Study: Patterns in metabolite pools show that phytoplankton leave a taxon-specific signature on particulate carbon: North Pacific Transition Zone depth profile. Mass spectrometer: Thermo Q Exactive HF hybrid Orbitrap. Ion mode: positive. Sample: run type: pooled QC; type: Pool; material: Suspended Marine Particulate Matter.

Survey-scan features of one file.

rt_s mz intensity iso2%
603 63.027 7.9e5 -
606 160.133 5.9e5 -
606 95.061 5.3e5 -
607 146.118 2.2e7 -
607 129.066 1.8e7 -
607 209.092 9.9e5 -
611 178.123 8.0e5 -
611 90.092 5.6e5 -
613 236.149 8.1e6 1
615 104.071 4.8e5 -
616 246.097 1.6e6 -
619 213.094 2.9e5 -
620 212.095 6.3e7 5
622 195.076 2.7e6 -
623 193.089 8.0e5 -
623 272.134 3.7e5 -
624 159.076 2.9e5 -
626 149.063 4.2e5 -
631 116.118 3.0e5 -
633 134.081 3.4e6 -
633 145.061 1.6e6 -
634 88.113 9.4e6 -
634 90.055 1.1e6 -
634 289.139 6.4e5 -
634 165.132 2.9e5 -
636 329.134 3.6e5 -
637 176.128 9.5e6 1
637 148.106 1.2e6 -
640 311.548 3.3e5 -
643 192.123 3.8e5 -
644 259.129 1.3e6 -
646 175.108 5.7e5 -
646 195.069 2.9e5 -
647 283.050 5.0e5 -
648 181.038 6.2e5 -
649 252.144 5.9e6 1
649 420.550 4.0e5 -
650 285.047 7.9e5 -
650 393.050 7.2e5 -
650 417.555 4.3e5 -
650 503.051 3.2e5 -
650 366.549 3.0e5 -
650 553.059 2.7e6 -
650 551.062 2.1e6 -
650 179.040 1.9e6 -
650 446.054 1.8e6 58
650 444.057 1.5e6 -
650 499.057 9.2e5 -
650 391.053 8.4e5 -
650 497.060 7.3e5 -
650 419.552 6.3e5 -
650 418.553 6.0e5 -
650 287.044 5.2e5 -
650 442.060 4.8e5 -
650 450.048 3.9e5 24
650 312.547 3.5e5 -
651 338.050 3.1e6 -
651 340.047 2.3e6 -
651 554.057 2.2e6 -
651 177.043 1.8e6 -
651 336.053 1.4e6 -
651 550.063 1.1e6 -
651 342.044 9.3e5 -
651 607.060 8.7e5 -
651 605.063 8.3e5 -
651 365.550 3.4e5 -
652 713.066 1.9e7 78
652 711.069 1.6e7 -
652 717.061 8.2e6 -
652 709.073 7.9e6 -
652 552.060 2.8e6 -
652 716.062 1.8e6 -
652 707.076 1.8e6 -
652 555.056 1.5e6 -
652 556.054 8.8e5 -
652 872.076 8.4e5 -
652 606.062 6.9e5 -
652 339.048 6.0e5 -
652 604.065 4.4e5 -
652 609.057 4.1e5 -
652 549.065 4.0e5 -
652 870.080 3.3e5 -
652 389.056 3.1e5 -
652 603.066 3.1e5 -
652 553.558 2.8e5 -
653 104.107 7.1e7 -
653 74.097 5.0e6 -
653 116.118 2.7e6 -
653 873.075 1.1e6 76
653 87.092 9.7e5 -
653 101.108 9.5e5 -
653 186.160 7.9e5 -
653 871.078 5.9e5 -
653 877.069 5.4e5 19
653 115.123 4.6e5 -
653 85.076 3.8e5 -
653 144.113 3.6e5 -
653 126.103 3.1e5 -
653 111.092 2.8e5 -
654 73.077 9.0e5 -
654 130.098 7.3e5 -
654 501.054 6.4e5 -
654 99.092 5.1e5 -
654 103.087 4.7e5 -
654 128.118 4.3e5 -
654 157.170 3.9e5 -
654 86.072 3.5e5 -
655 194.010 5.7e6 75
655 94.046 5.3e6 -
655 60.064 1.3e6 -
655 114.559 1.3e6 -
655 198.004 1.1e6 -
655 71.061 9.3e5 -
655 95.044 7.9e5 -
655 94.546 6.2e5 -
655 60.058 3.9e5 -
656 198.011 1.4e6 33
656 152.983 1.0e6 82
656 207.983 8.7e5 46
656 205.986 7.9e5 -
656 289.929 5.4e5 52
656 156.984 5.2e5 -
656 181.986 4.6e5 107
656 219.960 4.5e5 56
656 170.994 4.4e5 66
656 166.957 4.3e5 38
656 164.960 3.9e5 -
656 209.987 3.4e5 -
656 287.932 3.3e5 -
656 170.010 3.1e5 77
656 217.963 3.1e5 -
659 179.074 2.4e6 5
659 660.063 3.3e5 -
660 347.145 5.6e5 -
663 364.552 3.1e5 -
664 719.058 3.4e6 -
664 721.055 1.1e6 -
664 608.059 5.3e5 -
664 395.047 4.0e5 -
666 93.074 4.4e5 -
666 90.055 4.1e5 -
666 167.049 2.8e5 -
667 132.077 1.0e7 1
667 126.022 5.3e6 5
667 193.053 1.8e6 5
667 245.113 1.2e6 -
667 157.074 9.5e5 29
668 230.044 7.3e5 -
668 186.028 4.0e5 -
668 156.077 4.0e5 18
668 198.997 3.5e5 52
668 159.017 3.4e5 48
668 130.047 3.0e5 -
669 62.061 2.0e7 -
669 182.033 9.2e6 45
669 141.006 1.3e6 43
669 240.023 4.5e5 66
669 148.043 4.3e5 -
669 110.072 3.2e5 -
669 135.047 3.0e5 -
670 212.095 2.1e7 1
670 258.110 1.2e7 1
670 218.139 1.3e6 -
670 104.107 5.3e5 -
670 126.066 3.7e5 -
671 312.041 1.1e6 -
672 63.064 5.5e5 -
675 192.062 4.5e5 -
675 132.102 4.4e5 -
676 99.056 3.3e5 -
677 102.128 3.1e5 -
678 303.119 2.0e6 2
678 275.124 3.4e5 -
679 209.048 3.7e6 4
679 132.066 2.8e5 -
682 84.045 8.1e5 -
682 186.124 3.6e5 -
683 147.076 6.6e6 -
683 130.050 4.3e6 1
683 126.066 4.1e5 -
683 101.071 3.5e5 -
683 135.047 3.0e5 -
683 171.076 3.0e5 -
684 194.118 3.4e5 -
685 125.071 3.9e5 -
685 99.056 3.7e5 -
685 111.056 3.0e5 -
686 132.102 4.8e5 -
687 114.092 4.4e5 -
688 133.061 3.0e5 -
689 132.102 4.4e5 -
694 333.129 6.4e6 2
694 282.118 2.9e5 -
694 135.047 2.8e5 -
695 171.113 1.4e6 -
695 126.066 4.8e5 -
695 95.044 3.9e5 -
695 259.031 3.2e5 -
697 84.064 3.4e5 -
698 372.190 1.8e6 -
698 377.133 3.0e5 14
702 135.048 3.0e5 -
704 90.055 2.6e6 -
704 106.050 3.5e5 -
705 95.061 2.3e6 -
707 104.071 2.6e6 -
708 86.061 3.8e5 -
709 102.128 1.6e6 -
709 178.123 2.9e5 -
710 114.092 4.2e5 -
710 99.056 3.3e5 -
710 64.016 3.2e5 -
710 101.071 3.0e5 -
716 148.060 9.6e5 -
717 118.061 1.3e6 -
717 180.062 7.3e5 -
717 238.052 3.4e5 22
717 94.546 3.3e5 -
717 221.088 3.1e5 13
718 76.040 1.5e6 -
724 126.066 4.0e5 -
726 175.071 3.3e5 -
727 84.081 6.0e5 -
733 353.055 1.4e6 2
733 348.070 3.9e5 -
734 114.092 4.0e5 -
740 88.113 3.0e6 -
742 148.060 6.7e6 1
742 130.050 1.5e6 -
742 84.045 8.7e5 -
742 252.083 4.4e5 15
742 95.044 4.1e5 -
742 102.055 3.0e5 -
745 114.092 4.3e5 -
747 126.066 4.2e5 -
750 184.073 1.7e6 -
750 372.190 4.2e5 -
750 418.160 3.5e5 15
755 114.092 4.0e5 -
757 84.064 3.4e5 -
758 64.016 3.1e5 -
760 134.045 4.6e5 -
765 118.086 9.0e6 -
765 87.092 4.6e6 -
765 101.071 2.9e6 -
765 112.087 1.5e6 -
765 124.087 1.1e6 -
765 126.103 1.0e6 -
765 102.067 7.6e5 -
765 90.092 7.6e5 -
765 98.072 7.1e5 -
765 111.092 7.0e5 -
765 125.071 5.6e5 -
765 126.066 5.4e5 -
765 89.071 5.2e5 -
765 103.087 5.2e5 -
765 117.066 4.8e5 -
765 99.056 4.7e5 -
765 97.076 4.4e5 -
765 129.102 4.3e5 -
765 88.076 4.2e5 -
765 128.082 3.7e5 -
765 75.056 3.4e5 -
765 111.056 3.3e5 -
765 148.060 3.3e5 -
765 113.071 3.2e5 -
765 76.076 3.2e5 -
765 142.098 3.0e5 -
765 140.082 2.8e5 -
771 126.066 3.8e5 -
773 61.040 1.2e6 -
775 99.056 3.1e5 -
776 114.092 4.2e5 -
780 82.014 5.8e5 -
780 126.066 3.7e5 -
785 114.092 3.6e5 -
789 227.081 5.0e5 14
793 114.092 4.5e5 -
799 74.097 1.4e6 -
800 173.031 2.9e5 -
800 114.092 3.7e5 -
805 312.041 4.8e5 -
806 142.052 5.0e5 -
806 114.092 3.8e5 -
807 104.071 3.8e5 -
811 95.044 3.8e5 -
812 126.066 3.5e5 -
814 82.014 5.3e5 -
818 104.071 3.6e5 -
819 99.056 2.9e5 -
823 239.021 4.4e5 -
823 114.092 4.2e5 -
825 179.054 3.0e5 -
826 151.035 1.0e6 -
827 166.064 3.8e6 -
827 165.067 2.6e6 -
827 199.041 8.2e5 -
830 166.071 2.8e5 -
833 114.092 4.1e5 -
836 62.061 1.0e7 -
839 180.044 6.5e5 -
839 104.071 3.8e5 -
839 88.076 3.3e5 -
843 164.067 2.6e7 -
843 139.018 2.5e6 -
843 197.008 5.2e5 -
843 119.090 3.6e5 -
850 123.040 2.1e7 14
850 141.051 4.0e6 -
850 183.029 6.9e5 -
850 82.014 6.2e5 -
859 181.031 2.4e6 -
859 124.087 6.0e5 -
860 124.041 2.7e6 -
860 313.000 7.1e5 -
860 225.021 4.9e5 -
861 97.992 7.4e5 -
862 269.011 2.9e5 -
863 166.046 1.1e6 -
863 143.048 5.6e5 -
865 61.040 9.7e5 -
868 116.144 1.5e6 -
869 84.081 4.1e5 -
870 345.989 3.3e5 -
870 133.028 3.1e7 5
870 248.022 2.2e7 -
870 465.926 9.7e6 31
870 363.015 9.3e6 -
870 593.003 8.0e6 24
870 478.009 7.4e6 17
870 707.997 5.6e6 28
870 580.920 4.3e6 37
870 230.995 4.3e6 -
870 695.914 4.0e6 45
870 822.991 2.1e6 32
870 350.932 2.0e6 -
870 250.017 1.9e6 -
870 810.908 1.8e6 49
870 294.975 7.7e5 -
870 95.044 6.4e5 -
870 460.983 6.0e5 -
870 481.903 5.9e5 -
870 368.942 5.5e5 -
870 765.494 5.2e5 -
870 352.928 5.0e5 -
870 880.488 4.5e5 26
870 249.020 4.2e5 -
870 232.991 4.0e5 -
870 250.026 3.7e5 -
870 650.501 3.4e5 21
870 699.907 3.2e5 -
870 94.547 3.2e5 -
870 711.891 2.9e5 -
871 391.958 7.5e6 26
871 365.011 1.1e6 -
871 575.977 7.9e5 -
871 766.493 4.4e5 -
871 469.918 3.7e5 -
871 596.897 3.7e5 -
872 317.991 4.4e6 -
872 407.936 3.4e5 -
872 84.064 3.3e5 -
873 333.968 5.0e5 -
873 364.013 2.9e5 -
875 468.922 3.2e5 -
876 319.988 9.1e5 8
876 366.909 5.0e5 -
876 94.546 4.6e5 -
877 511.895 2.9e5 -
878 494.869 5.7e5 -
879 292.942 5.0e5 -
879 420.901 4.8e5 -
879 367.958 4.2e5 26
880 276.964 4.3e6 21
880 124.087 6.0e5 -
880 293.991 3.2e5 -
880 496.866 2.8e5 -
880 351.932 2.9e5 -
886 114.092 4.7e5 -
887 265.003 9.0e5 -
887 124.087 6.6e5 -
887 84.081 3.8e5 -
893 260.001 9.4e5 -
893 292.014 4.6e5 -
893 84.081 4.5e5 -
896 246.021 1.8e6 -
896 95.044 5.3e5 -
897 244.024 1.1e7 -
897 218.975 3.3e5 -
898 221.008 1.1e6 -
906 250.988 8.1e6 -
906 268.014 8.7e5 -
907 202.997 3.9e6 15
911 144.982 1.2e7 45
911 245.025 1.5e6 -
911 384.934 3.7e5 -
912 97.992 4.7e5 -
916 338.342 3.7e5 -
916 282.279 3.1e5 -
917 348.967 3.4e5 -
